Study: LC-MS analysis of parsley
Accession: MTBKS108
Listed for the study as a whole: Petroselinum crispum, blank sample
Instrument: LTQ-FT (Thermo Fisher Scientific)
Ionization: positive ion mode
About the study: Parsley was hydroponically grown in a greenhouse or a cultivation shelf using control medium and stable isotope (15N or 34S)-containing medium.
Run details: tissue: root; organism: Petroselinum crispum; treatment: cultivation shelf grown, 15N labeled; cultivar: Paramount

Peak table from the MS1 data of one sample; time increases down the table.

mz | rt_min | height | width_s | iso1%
614.2995 | 20.50 | 2.7e4 | 15 | -
587.0903 | 20.57 | 5.3e4 | 26 | 24
571.1267 | 20.57 | 3.8e4 | 22 | 21
489.2072 | 20.78 | 3.2e4 | 115 | -
310.0742 | 20.96 | 5.1e4 | 17 | 3
619.1409 | 20.96 | 3.8e4 | 17 | 20
480.1424 | 20.96 | 2.8e4 | 17 | 31
614.2845 | 21.28 | 2.7e4 | 39 | -
261.0863 | 21.32 | 3.2e4 | 11 | 14
402.1604 | 21.35 | 5.9e4 | 18 | 13
742.2969 | 21.35 | 5.9e4 | 21 | 16
403.1574 | 21.35 | 4.3e4 | 18 | 16
743.2928 | 21.39 | 3.7e4 | 18 | 21
261.0865 | 21.42 | 4.3e4 | 10 | 10
379.0998 | 21.45 | 6.3e4 | 107 | -
719.2368 | 21.45 | 5.2e4 | 121 | -
699.3029 | 21.52 | 8.0e4 | 93 | 36
470.1079 | 21.52 | 3.6e4 | 22 | 11
614.2960 | 21.52 | 3.3e4 | 10 | -
552.8679 | 21.52 | 2.8e4 | 16 | -
691.0814 | 21.52 | 2.6e4 | 25 | -
510.1772 | 21.55 | 3.0e4 | 22 | 59
295.1022 | 21.55 | 2.7e4 | 42 | -
386.2018 | 21.59 | 6.0e4 | 128 | 12
703.2626 | 21.69 | 3.2e4 | 126 | -
473.2354 | 22.63 | 1.1e5 | 48 | -
465.1728 | 23.51 | 7.5e4 | 11 | 18
503.2459 | 23.79 | 4.5e4 | 10 | 27
553.2251 | 23.93 | 8.2e4 | 12 | 26
523.2144 | 23.99 | 7.8e4 | 23 | 25
525.1937 | 24.05 | 4.2e4 | 17 | 26
183.0781 | 24.05 | 3.5e4 | 15 | 14
183.0775 | 24.05 | 3.5e4 | 13 | 15
661.2093 | 24.05 | 2.8e4 | 17 | 38
484.0965 | 24.69 | 4.7e4 | 42 | 6
542.1149 | 24.78 | 4.8e4 | 47 | -
883.2498 | 24.96 | 2.8e4 | 17 | 40
441.0690 | 24.96 | 2.6e4 | 25 | 21
825.2316 | 25.00 | 5.2e4 | 17 | 37
614.3199 | 25.00 | 4.2e4 | 11 | -
552.8880 | 25.00 | 3.6e4 | 13 | -
259.0808 | 25.00 | 3.2e4 | 11 | -
295.1024 | 25.03 | 9.6e4 | 15 | 11
473.2361 | 25.03 | 7.6e4 | 17 | 21
705.2401 | 25.03 | 7.4e4 | 15 | 24
1045.3788 | 25.03 | 5.2e4 | 13 | 48
700.2559 | 25.03 | 5.1e4 | 13 | 62
1217.9460 | 25.03 | 4.9e4 | 9 | 201
363.1263 | 25.03 | 4.7e4 | 19 | 17
707.7376 | 25.03 | 4.7e4 | 13 | -
517.7182 | 25.03 | 3.6e4 | 19 | -
964.8255 | 25.03 | 3.5e4 | 19 | -
519.2121 | 25.03 | 3.4e4 | 17 | 20
1033.3993 | 25.03 | 2.9e4 | 11 | 110
691.0890 | 25.03 | 2.7e4 | 17 | -
491.2104 | 25.03 | 2.7e4 | 9 | -
967.4190 | 25.03 | 2.6e4 | 19 | -
750.2047 | 25.03 | 2.6e4 | 19 | -
1040.3943 | 25.03 | 2.5e4 | 13 | 88
265.0919 | 25.06 | 1.1e5 | 9 | -
1074.3321 | 25.06 | 1.1e5 | 15 | 59
379.1001 | 25.06 | 9.7e4 | 19 | 12
877.8069 | 25.06 | 7.3e4 | 11 | -
737.2720 | 25.06 | 6.5e4 | 9 | 26
1047.8762 | 25.06 | 6.0e4 | 11 | -
549.2395 | 25.06 | 5.9e4 | 11 | 29
341.1443 | 25.06 | 5.8e4 | 13 | 9
681.2823 | 25.06 | 5.2e4 | 11 | 29
530.1866 | 25.06 | 4.8e4 | 11 | 36
813.3244 | 25.06 | 4.7e4 | 9 | 38
863.3307 | 25.06 | 4.6e4 | 9 | 59
427.1448 | 25.06 | 4.5e4 | 9 | 18
1039.4460 | 25.06 | 4.1e4 | 11 | 38
1038.4477 | 25.06 | 3.6e4 | 13 | -
691.1017 | 25.06 | 3.6e4 | 13 | -
259.0814 | 25.06 | 3.5e4 | 8 | -
870.3240 | 25.06 | 3.4e4 | 15 | 80
614.3113 | 25.06 | 3.3e4 | 15 | -
962.2456 | 25.06 | 3.3e4 | 19 | -
562.9523 | 25.06 | 3.1e4 | 17 | -
471.1842 | 25.06 | 2.9e4 | 15 | 27
830.3510 | 25.06 | 2.9e4 | 9 | 80
516.9745 | 25.06 | 2.8e4 | 17 | -
490.2136 | 25.06 | 2.7e4 | 11 | -
562.0732 | 25.06 | 2.7e4 | 17 | -
614.7402 | 25.06 | 2.6e4 | 17 | -
843.0973 | 25.06 | 2.6e4 | 19 | -
693.2614 | 25.09 | 2.8e4 | 13 | 90
395.0637 | 25.09 | 2.6e4 | 19 | -
552.8802 | 25.09 | 2.6e4 | 13 | -
368.1038 | 25.12 | 5.1e4 | 19 | 36
394.0557 | 25.12 | 3.9e4 | 25 | -
614.3039 | 25.12 | 3.2e4 | 13 | -
552.8728 | 25.12 | 2.6e4 | 17 | -
383.2581 | 25.43 | 8.1e4 | 12 | 21
385.1386 | 25.56 | 6.7e4 | 12 | 16
423.1081 | 25.67 | 1.1e5 | 10 | 16
419.1311 | 25.81 | 2.7e4 | 11 | -
484.0965 | 26.01 | 6.4e4 | 11 | 7
611.1663 | 26.13 | 6.2e4 | 37 | 22
542.1149 | 26.19 | 1.2e5 | 11 | -
497.1628 | 26.35 | 2.9e4 | 8 | 17
417.1729 | 26.35 | 2.8e4 | 11 | 13
416.1759 | 26.39 | 2.7e4 | 13 | 18
239.0583 | 26.63 | 2.6e4 | 19 | 11
611.1661 | 27.02 | 1.0e5 | 11 | 24
371.1100 | 27.05 | 2.7e4 | 17 | 15
474.1813 | 27.23 | 5.9e4 | 19 | -
411.1130 | 27.23 | 5.6e4 | 19 | 16
475.1785 | 27.23 | 3.9e4 | 24 | 16
495.1108 | 27.27 | 3.3e4 | 19 | 19
488.1607 | 27.59 | 6.7e4 | 21 | -
425.0924 | 27.59 | 5.6e4 | 21 | 10
489.1578 | 27.62 | 5.2e4 | 23 | 15
330.9983 | 27.73 | 2.6e4 | 47 | 14
614.3020 | 27.76 | 2.6e4 | 20 | -
727.3345 | 27.80 | 8.1e4 | 14 | 29
393.1155 | 27.80 | 3.6e4 | 19 | 17
408.0711 | 27.80 | 2.9e4 | 19 | -
731.2937 | 27.80 | 2.5e4 | 17 | 36
400.2175 | 27.83 | 7.5e4 | 21 | 16
295.1022 | 27.83 | 3.4e4 | 21 | 13
615.1710 | 27.83 | 3.0e4 | 23 | 30
559.1956 | 27.83 | 2.6e4 | 12 | 35
474.1815 | 27.94 | 4.2e4 | 12 | -
411.1131 | 27.94 | 4.0e4 | 12 | 18
475.1786 | 27.94 | 2.8e4 | 12 | 16
325.2034 | 28.00 | 7.3e4 | 14 | 16
527.1056 | 28.24 | 6.9e4 | 18 | -
559.1958 | 28.24 | 4.8e4 | 10 | 44
762.2236 | 28.24 | 3.9e4 | 14 | 26
408.0711 | 28.24 | 3.7e4 | 14 | -
747.2679 | 28.24 | 3.4e4 | 14 | 37
736.2705 | 28.24 | 3.3e4 | 10 | 48
880.2500 | 28.24 | 2.8e4 | 14 | 65
400.2176 | 28.27 | 6.9e4 | 14 | 18
393.1156 | 28.27 | 4.7e4 | 14 | 15
295.1022 | 28.27 | 4.2e4 | 12 | 12
731.2940 | 28.27 | 3.8e4 | 16 | 35
526.0977 | 28.27 | 3.3e4 | 18 | 15
377.1417 | 28.27 | 3.0e4 | 14 | -
355.1598 | 28.27 | 3.0e4 | 12 | 19
425.0925 | 28.27 | 2.9e4 | 12 | 12
488.1609 | 28.27 | 2.7e4 | 14 | -
382.1194 | 28.27 | 2.6e4 | 14 | 30
875.3888 | 28.27 | 2.6e4 | 12 | 25
487.2021 | 28.27 | 2.5e4 | 10 | 19
615.1712 | 28.30 | 3.1e4 | 18 | 27
469.1831 | 28.44 | 5.4e4 | 10 | 16
601.2247 | 28.48 | 3.4e4 | 14 | 30
324.2066 | 28.60 | 3.8e4 | 23 | -
589.1968 | 28.75 | 1.1e5 | 13 | 24
312.1287 | 28.75 | 7.4e4 | 13 | 10
606.2235 | 28.75 | 5.2e4 | 11 | -
642.1084 | 28.75 | 4.0e4 | 13 | 51
277.0916 | 28.75 | 3.2e4 | 16 | 13
543.1550 | 28.75 | 2.6e4 | 13 | 26
777.1568 | 28.78 | 5.8e4 | 20 | 32
607.2200 | 28.78 | 3.6e4 | 13 | 24
627.1526 | 28.78 | 3.4e4 | 17 | 24
611.1788 | 28.78 | 3.0e4 | 13 | 25
614.2995 | 28.78 | 2.6e4 | 5 | -
313.1257 | 28.81 | 7.4e4 | 13 | 12
614.3263 | 28.90 | 2.9e4 | 10 | -
639.2617 | 28.90 | 2.9e4 | 11 | 21
521.2353 | 28.96 | 4.6e4 | 13 | 28
614.3116 | 28.96 | 2.9e4 | 10 | -
167.0826 | 29.00 | 3.1e4 | 10 | 10
167.0831 | 29.00 | 2.6e4 | 17 | 11
691.0997 | 29.00 | 2.6e4 | 43 | -
549.2432 | 29.03 | 3.8e4 | 10 | 20
614.3202 | 29.06 | 2.8e4 | 23 | -
483.1985 | 29.09 | 3.2e4 | 12 | 25
589.1968 | 29.25 | 4.6e4 | 13 | 31
312.1287 | 29.25 | 4.4e4 | 15 | 15
313.1257 | 29.28 | 4.9e4 | 15 | 11
324.2066 | 29.28 | 4.3e4 | 21 | 16
221.1148 | 29.71 | 3.1e4 | 24 | -
221.1150 | 30.01 | 5.5e4 | 14 | 13
221.1148 | 30.08 | 6.5e4 | 19 | 11
430.1916 | 30.72 | 5.3e4 | 15 | 16
431.1886 | 30.72 | 4.3e4 | 15 | 19
339.0919 | 30.72 | 3.4e4 | 15 | 13
447.2201 | 31.12 | 4.1e4 | 15 | 16
446.2228 | 31.15 | 7.4e4 | 15 | 16
467.1521 | 31.15 | 4.0e4 | 17 | 17
451.1783 | 31.15 | 3.0e4 | 15 | 17
411.1343 | 31.51 | 5.2e4 | 15 | 15
973.2883 | 31.58 | 3.0e4 | 20 | 40
582.1662 | 31.62 | 2.7e4 | 17 | -
481.1521 | 31.73 | 3.3e4 | 15 | 19
487.1991 | 31.87 | 3.2e4 | 15 | 22
487.1573 | 32.55 | 2.6e4 | 13 | 19
481.1679 | 32.82 | 2.9e4 | 13 | 17
886.3586 | 32.86 | 4.6e4 | 13 | 54
480.1708 | 32.86 | 3.2e4 | 13 | -
575.1966 | 33.26 | 5.9e4 | 14 | 24
669.2279 | 33.30 | 7.0e4 | 12 | 31
515.2016 | 33.30 | 3.1e4 | 12 | 20
207.0910 | 33.36 | 3.7e4 | 8 | 13
